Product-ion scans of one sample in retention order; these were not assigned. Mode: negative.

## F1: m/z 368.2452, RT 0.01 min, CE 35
strong (>30%): 224.076 296.097 324.092
medium (5-30%): 62.027 78.920 82.101 117.886 138.112 144.138 209.947

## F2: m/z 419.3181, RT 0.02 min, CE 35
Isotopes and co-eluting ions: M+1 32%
strong (>30%): 89.024 148.956 357.281
medium (5-30%): 85.010 163.055 197.794 208.932 224.017 237.092 311.741 318.089 369.176 398.889

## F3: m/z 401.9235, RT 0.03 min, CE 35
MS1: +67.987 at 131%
strong (>30%): 77.074 129.975 266.720 269.748 360.324
medium (5-30%): 98.871 120.049 248.881 357.397

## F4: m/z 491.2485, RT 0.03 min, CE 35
strong (>30%): 100.933 115.920 158.975
medium (5-30%): 81.913 139.928 299.745 445.354 476.141 484.331

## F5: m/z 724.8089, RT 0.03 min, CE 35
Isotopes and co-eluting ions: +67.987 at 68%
strong (>30%): 95.993 104.912 112.986 140.084 153.051 248.900 316.886 316.947 356.065 384.874 452.863 542.412 629.132

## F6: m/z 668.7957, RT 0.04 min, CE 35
strong (>30%): 138.984 195.870 222.149 295.735 328.859 431.451 444.028 492.995 639.481

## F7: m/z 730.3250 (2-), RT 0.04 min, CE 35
strong (>30%): 173.401 173.411 684.430
medium (5-30%): 133.750 138.816 158.974 165.206 172.041 224.892 248.363 269.005 287.600 652.566 908.565 918.333 1039.572 1255.592

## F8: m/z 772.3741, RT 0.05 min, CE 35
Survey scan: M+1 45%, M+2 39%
strong (>30%): 100.933 157.883 158.974 185.201 192.775 340.223 428.657 587.108

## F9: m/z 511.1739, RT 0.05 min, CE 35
strong (>30%): 102.956 238.930 260.881 315.062 333.072 465.169
medium (5-30%): 112.985 197.821 480.247

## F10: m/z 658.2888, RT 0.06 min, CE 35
strong (>30%): 480.296 612.393
medium (5-30%): 80.915 223.268 226.189 252.196 274.247 285.965 296.164 297.234 325.216 375.238 382.297 462.283

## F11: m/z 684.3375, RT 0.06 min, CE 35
strong (>30%): 112.985 177.797 271.330 369.271 465.207 657.914

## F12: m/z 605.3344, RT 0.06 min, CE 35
strong (>30%): 100.933 115.920 158.975
medium (5-30%): 112.985 255.288 384.875 478.712 496.927 555.714

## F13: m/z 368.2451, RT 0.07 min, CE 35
strong (>30%): 224.076 296.097 324.092
medium (5-30%): 69.034 121.010 129.920 158.975 199.045 208.831

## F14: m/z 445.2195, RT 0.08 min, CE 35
strong (>30%): 112.985
medium (5-30%): 68.995 122.911 233.183
weak (<5%): 104.953 175.910 213.057 226.822 321.174 322.964

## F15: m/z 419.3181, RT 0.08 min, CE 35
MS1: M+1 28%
strong (>30%): 89.024 357.282
medium (5-30%): 68.026 72.968 131.862 189.986 249.006

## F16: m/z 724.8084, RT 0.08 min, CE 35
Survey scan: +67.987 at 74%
strong (>30%): 93.974 142.103 212.863 248.900 290.756 316.887 320.912 320.939 358.367 425.383 452.861 700.427

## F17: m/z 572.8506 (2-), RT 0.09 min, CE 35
strong (>30%): 173.403
medium (5-30%): 109.147 119.290 122.429 126.797 134.050 136.452 141.756 173.413 176.150 179.805 240.861 320.793 338.070 347.601 368.892 398.420 526.337 629.632

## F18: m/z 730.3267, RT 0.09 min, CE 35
strong (>30%): 100.934 119.957 158.976 207.232 242.218 272.949 335.252 462.289 466.738 504.182 552.336 594.385

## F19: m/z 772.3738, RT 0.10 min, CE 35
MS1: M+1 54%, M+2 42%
strong (>30%): 100.933 104.962 158.975 180.812 282.998 295.284 348.973 649.846 685.694
medium (5-30%): 90.022 97.963

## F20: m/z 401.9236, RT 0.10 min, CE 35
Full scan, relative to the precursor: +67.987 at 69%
strong (>30%): 96.882 98.047 129.975 213.025 369.192 399.878

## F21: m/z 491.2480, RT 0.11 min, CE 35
strong (>30%): 100.933 115.920 158.975
medium (5-30%): 97.117 203.982 259.921 289.271 291.288 331.265

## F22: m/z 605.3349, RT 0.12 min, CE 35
strong (>30%): 100.933 115.920 158.975
medium (5-30%): 100.936 112.985 295.865 344.979 345.362 422.147 539.932 556.367

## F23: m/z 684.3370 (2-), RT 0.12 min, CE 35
strong (>30%): 147.306 147.316 173.402 173.412 506.321
medium (5-30%): 133.346 146.124 147.297 147.325 147.334 147.395 153.604 206.475 238.371 257.879 438.555 459.942 615.741 706.448 924.037 1046.918 1266.411

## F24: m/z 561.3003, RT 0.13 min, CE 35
strong (>30%): 112.985 452.425 453.435 513.830

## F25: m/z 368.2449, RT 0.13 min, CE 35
strong (>30%): 199.045 224.076 268.066 296.097 324.091
medium (5-30%): 130.102 150.143 285.903

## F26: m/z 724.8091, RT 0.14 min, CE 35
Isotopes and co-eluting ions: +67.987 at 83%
strong (>30%): 112.986 154.113 164.939 174.947 248.900 259.908 316.885 452.862 453.865 579.410 692.318

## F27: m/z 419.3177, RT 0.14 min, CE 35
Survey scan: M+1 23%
strong (>30%): 89.024 148.956 357.281
medium (5-30%): 96.862 134.028

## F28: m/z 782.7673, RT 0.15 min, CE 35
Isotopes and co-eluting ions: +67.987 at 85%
strong (>30%): 130.133 260.842 283.000 391.447

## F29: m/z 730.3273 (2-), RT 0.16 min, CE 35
strong (>30%): 173.402 173.412 684.429
medium (5-30%): 125.467 128.519 135.556 158.974 168.196 182.854 187.151 197.375 244.489 277.687 290.279 294.054 488.853 504.199 552.334 594.381 926.818

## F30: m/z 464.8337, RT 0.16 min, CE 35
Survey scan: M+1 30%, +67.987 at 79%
strong (>30%): 260.872 328.860
medium (5-30%): 94.084 95.961 164.855 278.162 298.870 396.844 436.481

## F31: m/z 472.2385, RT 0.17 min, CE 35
strong (>30%): 70.051 92.078 95.861 99.031 131.064 162.123 173.129 246.775 354.897

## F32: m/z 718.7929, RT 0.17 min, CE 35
strong (>30%): 85.077 98.038 102.133 174.957 242.944 310.870 424.927

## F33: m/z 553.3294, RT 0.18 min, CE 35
strong (>30%): 158.974 176.989 528.335 536.858

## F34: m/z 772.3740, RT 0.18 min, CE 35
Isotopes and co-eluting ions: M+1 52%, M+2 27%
strong (>30%): 92.898 100.933 115.861 116.943 151.086 178.017 220.176 270.036 333.997 423.161 462.285 730.780
medium (5-30%): 101.976

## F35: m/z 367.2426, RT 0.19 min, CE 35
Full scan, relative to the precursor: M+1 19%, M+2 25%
strong (>30%): 224.076 296.096 324.092
medium (5-30%): 85.005 108.989 131.083 183.049 229.268 235.788 266.160 268.065 305.667

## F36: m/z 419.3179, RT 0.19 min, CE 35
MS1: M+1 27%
strong (>30%): 89.024
medium (5-30%): 73.003 153.902 404.209

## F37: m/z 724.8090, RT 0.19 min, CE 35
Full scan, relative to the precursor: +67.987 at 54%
strong (>30%): 112.986 146.135 163.165 248.900 248.962 311.831 316.886 340.188 452.863 472.851

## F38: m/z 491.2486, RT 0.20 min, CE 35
strong (>30%): 100.933 115.920 158.975
medium (5-30%): 121.103 231.072 241.187 266.748 287.721 331.266 387.001 445.352 448.455

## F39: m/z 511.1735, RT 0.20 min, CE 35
strong (>30%): 102.956 315.062 333.072 465.169
medium (5-30%): 85.100 100.933 122.835 180.164 184.069 228.014 236.950 238.931 313.216

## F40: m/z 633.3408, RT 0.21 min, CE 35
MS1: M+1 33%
strong (>30%): 108.016 112.985 125.956 265.181 493.342

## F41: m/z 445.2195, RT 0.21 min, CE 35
strong (>30%): 68.995 112.985
medium (5-30%): 97.858 104.953 279.219 317.199 425.733 428.148
weak (<5%): 156.122 168.939 215.032 292.356 335.027

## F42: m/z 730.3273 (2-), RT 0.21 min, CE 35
strong (>30%): 173.401 173.411 552.334
medium (5-30%): 129.822 151.123 158.975 168.086 168.155 192.472 212.142 223.106 247.965 288.284 313.236 330.107 350.534 462.285 492.552 594.380 652.538 684.433 867.150

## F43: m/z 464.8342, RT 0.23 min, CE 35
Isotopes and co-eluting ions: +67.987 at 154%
strong (>30%): 260.872
medium (5-30%): 78.004 80.917 94.056 174.043 180.171 203.935 223.121 268.932 289.210 328.859 391.198 396.847

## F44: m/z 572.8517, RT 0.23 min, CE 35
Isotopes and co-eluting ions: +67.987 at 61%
strong (>30%): 174.955 335.261 359.946 371.229

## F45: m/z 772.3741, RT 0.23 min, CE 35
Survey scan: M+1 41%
strong (>30%): 100.933 158.975 308.308 393.891 407.974 464.464 493.104 504.864 594.382 648.053
medium (5-30%): 95.109 109.901 115.920

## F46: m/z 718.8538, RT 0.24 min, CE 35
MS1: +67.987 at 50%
strong (>30%): 138.010 174.956 201.827 243.289 310.870 310.933 377.750 378.919 649.596

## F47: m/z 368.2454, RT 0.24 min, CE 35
strong (>30%): 224.076 296.097 324.092
medium (5-30%): 63.898 88.002 89.042 129.937 199.045 240.239 268.065 274.833 280.745

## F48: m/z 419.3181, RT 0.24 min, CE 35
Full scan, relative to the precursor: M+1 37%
strong (>30%): 89.024 148.956 357.282
medium (5-30%): 96.123 121.990 186.929 193.128 272.782 273.094 293.082 376.075

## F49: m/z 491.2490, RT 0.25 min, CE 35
strong (>30%): 100.933 115.920 158.975
medium (5-30%): 143.896 187.837 220.839 275.702 439.125 445.352

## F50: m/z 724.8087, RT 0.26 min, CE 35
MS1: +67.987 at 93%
strong (>30%): 100.941 112.986 164.927 217.870 248.900 294.017 316.887 390.734 472.328 525.117 549.107 648.330 705.893 722.815

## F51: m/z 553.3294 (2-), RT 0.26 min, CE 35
strong (>30%): 147.310 147.320 158.975 173.404
medium (5-30%): 111.330 147.274 147.282 147.292 147.300 147.329 147.338 173.680 181.950 283.491 374.920 375.775 469.730 588.396 703.543 962.671 984.774 1067.945

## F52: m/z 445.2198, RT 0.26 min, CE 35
strong (>30%): 112.985
medium (5-30%): 68.995 104.953
weak (<5%): 74.007 279.335 430.317

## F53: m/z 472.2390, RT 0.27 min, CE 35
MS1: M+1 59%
strong (>30%): 68.977 74.060 148.125 166.911 184.161 291.118

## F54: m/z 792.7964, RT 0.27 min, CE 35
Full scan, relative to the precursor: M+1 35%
strong (>30%): 112.985 118.031 120.096 244.194 248.899 274.103 344.655 344.680 452.858 550.804 648.521 740.876

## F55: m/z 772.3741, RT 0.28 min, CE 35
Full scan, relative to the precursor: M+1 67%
strong (>30%): 100.933 112.088 115.920 135.860 158.975 225.834 311.888 462.284 594.379 759.070

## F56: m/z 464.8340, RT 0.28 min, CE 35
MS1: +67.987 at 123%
strong (>30%): 260.872 328.860 396.847
medium (5-30%): 192.928 313.925 320.953 362.216 396.786

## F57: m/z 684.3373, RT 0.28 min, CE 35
strong (>30%): 87.108 112.985 130.979 144.999 315.095 453.337 472.162 506.322 559.186 576.044

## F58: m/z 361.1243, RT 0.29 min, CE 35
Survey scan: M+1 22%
strong (>30%): 61.988 173.409
medium (5-30%): 103.376 173.400 206.285 251.181
weak (<5%): 74.371 95.768 222.813

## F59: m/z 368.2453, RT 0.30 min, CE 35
strong (>30%): 224.076 296.097 324.092
medium (5-30%): 130.941 133.931 181.069 199.044 229.774 241.017 260.229 286.903 365.683

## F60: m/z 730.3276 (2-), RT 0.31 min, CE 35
strong (>30%): 147.308 147.318 147.327 173.409 594.382 684.432
medium (5-30%): 147.291 147.299 147.336 158.975 173.400 210.613 259.222 276.738 285.303 336.532 427.459 462.285 552.332 899.973

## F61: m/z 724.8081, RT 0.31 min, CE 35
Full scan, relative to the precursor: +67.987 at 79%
strong (>30%): 112.986 121.052 248.900 258.301 313.050 316.888 319.786 378.911 384.877 576.448 647.988

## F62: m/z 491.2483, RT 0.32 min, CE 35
strong (>30%): 100.933 115.920 158.975
medium (5-30%): 79.063 178.176 203.892 280.881 335.122 378.055 432.745

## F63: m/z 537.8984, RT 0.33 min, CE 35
strong (>30%): 119.092 122.132 129.975 139.927 177.943 199.890 231.192 265.950 360.192 464.294

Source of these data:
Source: Homo sapiens
Mass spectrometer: Obitrap ID-X Tribrid
This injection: method: HILIC, negative ESI, metabolomics; material: tibial bone; decomposition stage: Skeletonised; time: 790 days post-mortem; clinical group: deceased body donor
Study: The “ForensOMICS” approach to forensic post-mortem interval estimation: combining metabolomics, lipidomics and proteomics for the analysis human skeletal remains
